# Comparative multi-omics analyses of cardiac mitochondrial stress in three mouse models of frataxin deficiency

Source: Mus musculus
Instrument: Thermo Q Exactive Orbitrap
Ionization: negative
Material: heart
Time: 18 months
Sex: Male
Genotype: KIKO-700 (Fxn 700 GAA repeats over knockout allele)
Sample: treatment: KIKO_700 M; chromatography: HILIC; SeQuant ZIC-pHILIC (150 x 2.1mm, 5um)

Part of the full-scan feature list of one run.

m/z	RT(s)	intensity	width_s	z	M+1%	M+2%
194.013	369	1.3e4	20	-	-	-
173.082	370	3.3e4	159	-	-	-
302.045	370	2.4e4	8	-	-	-
228.051	370	2.1e4	22	-	-	-
195.087	370	1.6e4	16	-	-	-
135.987	370	1.5e4	11	-	-	-
213.124	372	1.2e5	13	1	13	-
145.025	372	1.7e4	14	-	-	-
138.056	374	4.3e4	20	-	-	-
263.117	374	4.2e4	13	-	-	-
273.146	374	2.2e4	13	-	-	-
178.880	374	2.1e4	20	-	-	-
245.077	374	2.1e4	13	-	-	-
265.114	374	1.6e4	8	-	-	-
109.001	375	3.7e4	29	-	-	-
168.066	375	3.0e4	27	-	-	-
128.030	375	2.3e4	126	-	-	-
401.082	375	2.2e4	6	-	-	-
212.002	376	6.4e4	19	-	-	-
128.072	376	1.5e4	19	-	-	-
379.101	378	1.0e5	10	-	-	-
135.025	378	3.9e4	17	-	-	-
302.012	378	2.0e4	17	-	-	-
165.055	378	1.8e4	109	-	-	-
125.047	378	1.6e4	52	-	-	-
146.908	379	8.1e4	27	-	-	-
308.073	379	1.3e4	6	-	-	-
149.989	380	5.9e4	50	-	-	-
134.990	380	2.5e4	17	-	-	-
202.018	380	1.6e4	30	-	-	-
177.048	380	1.4e4	6	-	-	-
163.999	380	1.3e4	38	-	-	-
168.989	380	1.2e4	31	-	-	-
329.085	381	2.5e4	22	-	-	-
232.999	381	2.1e4	17	-	-	-
250.948	381	1.9e4	17	-	-	-
221.012	381	1.6e4	15	-	-	-
185.045	381	1.5e4	52	-	-	-
119.025	381	1.5e4	41	-	-	-
194.049	381	1.3e4	8	-	-	-
220.119	383	2.3e4	13	-	-	-
351.010	383	2.2e4	10	-	-	-
166.025	383	1.8e4	283	-	-	-
136.991	383	1.5e4	18	-	-	-
193.993	383	1.4e4	11	-	-	-
136.028	384	1.4e5	15	-	-	-
173.005	384	5.0e4	14	-	-	-
109.001	384	3.3e4	46	-	-	-
309.026	384	2.2e4	10	-	-	-
244.985	384	1.6e4	39	-	-	-
111.028	384	1.6e4	64	-	-	-
300.041	384	1.6e4	18	-	-	-
299.024	384	1.4e4	6	-	-	-
177.034	384	1.4e4	14	-	-	-
237.008	384	1.3e4	26	-	-	-
304.063	384	1.3e4	14	-	-	-
609.061	384	1.2e4	5	-	-	-
293.020	385	1.2e5	17	-	-	-
375.054	385	1.1e5	14	1	16	-
359.046	385	9.5e4	14	1	16	13
194.987	385	8.3e4	18	-	-	-
274.993	385	5.8e4	19	-	-	-
277.043	385	5.6e4	15	-	-	-
217.021	385	5.4e4	17	-	-	-
369.038	385	3.8e4	13	-	-	-
157.013	385	3.2e4	19	-	-	-
381.028	385	2.4e4	20	-	-	-
533.044	385	2.3e4	13	-	-	-
335.001	385	1.9e4	11	-	-	-
276.990	385	1.9e4	9	-	-	-
119.031	385	1.5e4	36	-	-	-
346.119	385	1.5e4	10	-	-	-
92.025	385	1.3e4	13	-	-	-
112.048	385	1.3e4	15	-	-	-
184.938	385	1.3e4	8	-	-	-
144.038	385	1.3e4	18	-	-	-
198.027	385	1.2e4	10	-	-	-
435.032	385	1.2e4	9	-	-	-
451.041	386	4.2e4	14	-	-	-
110.001	386	3.9e4	60	-	-	-
190.072	386	3.3e4	15	-	-	-
183.007	386	3.1e4	15	-	-	-
397.036	386	2.1e4	11	-	-	-
457.059	386	1.9e4	10	-	-	-
375.023	388	7.8e4	20	1	14	-
321.019	388	5.8e4	20	-	-	-
148.906	388	3.4e4	28	-	-	-
268.976	388	2.5e4	14	-	-	-
350.979	388	1.9e4	19	-	-	-
296.975	388	1.8e4	19	-	-	-
124.015	388	1.6e4	46	-	-	-
128.018	388	1.3e4	13	-	-	-
252.945	388	1.2e4	11	-	-	-
124.007	389	7.5e4	14	-	-	-
98.967	389	7.3e4	22	-	-	-
397.005	389	2.9e4	15	-	-	-
202.029	389	1.9e4	14	-	-	-
128.031	389	1.9e4	17	-	-	-
177.047	389	1.4e4	46	-	-	-
76.012	389	1.2e4	10	-	-	-
301.056	389	1.2e4	17	-	-	-
136.891	390	9.9e4	24	-	-	-
135.895	390	3.7e4	23	-	-	-
115.015	390	3.6e4	151	-	-	-
132.900	390	2.1e4	19	-	-	-
457.027	390	1.9e4	13	-	-	-
171.030	390	1.6e4	103	-	-	-
138.039	390	1.3e4	9	-	-	-
113.989	390	1.3e4	6	-	-	-
107.025	392	2.0e4	144	-	-	-
197.057	392	1.7e4	73	-	-	-
232.046	392	1.6e4	32	-	-	-
299.161	392	1.3e4	10	-	-	-
129.970	393	3.2e4	118	-	-	-
204.066	393	2.1e4	27	-	-	-
284.030	393	1.7e4	23	-	-	-
139.023	393	1.5e4	93	-	-	-
236.992	393	1.5e4	31	-	-	-
197.045	393	1.4e4	43	-	-	-
210.983	394	9.7e4	47	-	-	-
226.083	394	2.3e4	13	-	-	-
109.034	394	1.7e4	42	-	-	-
119.039	394	1.6e4	32	-	-	-
234.976	394	1.4e4	10	-	-	-
204.034	395	8.0e4	14	-	-	-
150.042	395	2.8e4	26	-	-	-
132.868	395	2.4e4	8	-	-	-
168.836	395	2.4e4	19	-	-	-
136.015	395	2.4e4	145	-	-	-
447.034	395	1.8e4	18	-	-	-
125.900	395	1.5e4	9	-	-	-
132.038	395	1.5e4	31	-	-	-
135.056	395	1.4e4	17	-	-	-
160.999	395	1.3e4	26	-	-	-
149.988	397	6.0e4	67	-	-	-
172.830	397	2.0e4	17	-	-	-
162.023	397	1.9e4	14	-	-	-
258.984	397	1.7e4	18	-	-	-
152.012	397	1.6e4	84	-	-	-
223.020	398	9.2e4	26	-	-	-
381.009	398	6.5e4	21	-	-	-
365.031	398	4.3e4	19	-	-	-
170.833	398	3.9e4	22	-	-	-
305.023	398	3.7e4	21	-	-	-
256.996	398	3.1e4	22	-	-	-
441.017	398	2.6e4	21	-	-	-
141.011	398	2.1e4	118	-	-	-
456.995	398	2.0e4	22	-	-	-
263.012	398	2.0e4	19	-	-	-
523.020	398	1.4e4	16	-	-	-
141.067	398	1.4e4	14	-	-	-
144.981	398	1.3e4	62	-	-	-
352.104	398	1.3e4	16	-	-	-
150.948	398	1.2e4	12	-	-	-
283.028	399	1.0e5	26	-	-	-
181.009	399	5.3e4	23	-	-	-
132.982	399	4.2e4	30	-	-	-
463.012	399	2.1e4	19	-	-	-
204.970	399	2.1e4	17	-	-	-
356.965	399	2.0e4	17	-	-	-
338.998	399	1.8e4	19	-	-	-
126.970	399	1.5e4	77	-	-	-
285.026	399	1.5e4	21	-	-	-
99.006	401	1.1e5	93	-	-	-
359.015	401	4.3e4	22	-	-	-
121.944	401	3.1e4	28	-	-	-
274.962	401	3.0e4	17	-	-	-
272.125	401	1.9e4	12	-	-	-
204.000	401	1.8e4	17	-	-	-
92.928	401	1.4e4	35	-	-	-
320.171	401	1.3e4	19	-	-	-
194.906	401	1.3e4	9	-	-	-
246.981	402	3.2e4	18	-	-	-
178.978	402	1.8e4	26	-	-	-
301.980	402	1.6e4	14	-	-	-
228.064	402	1.4e4	5	-	-	-
198.077	402	1.2e4	20	-	-	-
125.900	405	1.8e4	19	-	-	-
388.086	406	2.5e4	13	-	-	-
222.030	406	2.2e4	12	-	-	-
246.075	407	9.8e4	15	1	13	-
306.083	407	4.9e4	12	-	-	-
322.061	407	4.8e4	14	-	-	-
404.064	407	3.9e4	13	-	-	-
219.977	407	3.8e4	21	-	-	-
486.066	407	1.9e4	10	-	-	-
470.089	407	1.8e4	8	-	-	-
254.015	408	8.5e4	19	-	-	-
168.005	408	1.6e4	55	-	-	-
269.026	408	1.6e4	15	-	-	-
173.118	408	1.4e4	37	-	-	-
147.045	410	6.6e4	17	-	-	-
249.049	410	5.0e4	13	-	-	-
183.041	410	1.4e4	18	-	-	-
143.991	411	7.0e4	34	-	-	-
164.994	411	2.8e4	55	-	-	-
103.004	411	2.3e4	40	-	-	-
164.066	411	1.9e4	5	-	-	-
177.034	411	1.5e4	36	-	-	-
241.035	411	1.4e4	8	-	-	-
